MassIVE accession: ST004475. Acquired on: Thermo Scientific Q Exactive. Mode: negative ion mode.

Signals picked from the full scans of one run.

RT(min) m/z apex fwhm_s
1.06 142.925 1.6e5 6
1.07 161.936 2.9e5 6
1.07 158.941 1.2e5 5
1.07 204.942 7.6e4 5
1.07 162.934 6.3e4 5
1.07 203.946 4.7e4 3
1.07 141.928 4.4e4 4
1.07 194.989 3.1e4 2
1.07 116.888 2.9e4 3
1.08 143.916 2.4e5 5
1.08 134.895 6.3e4 4
1.09 654.303 8.6e4 7
1.09 124.984 4.1e4 3
1.09 182.922 3.8e4 5
1.10 146.908 3.7e4 5
1.12 672.149 2.1e5 2
1.12 598.130 2.0e5 3
1.12 524.111 1.7e5 3
1.12 114.934 1.6e5 9
1.12 626.271 1.2e5 4
1.12 118.927 9.5e4 7
1.13 117.929 3.3e5 8
1.13 483.222 2.2e5 3
1.13 443.319 1.8e5 8
1.13 484.305 1.8e5 6
1.13 443.247 1.7e5 3
1.13 507.085 1.6e5 6
1.13 722.598 1.4e5 5
1.13 479.338 1.0e5 6
1.13 534.302 9.3e4 3
1.13 482.225 7.2e4 3
1.14 521.082 3.2e5 5
1.14 150.009 3.1e5 6
1.14 74.991 2.4e5 6
1.14 316.075 2.4e5 6
1.14 265.075 2.4e5 11
1.14 151.006 2.0e5 6
1.14 436.272 1.9e5 10
1.14 433.140 1.4e5 4
1.14 396.278 1.1e5 4
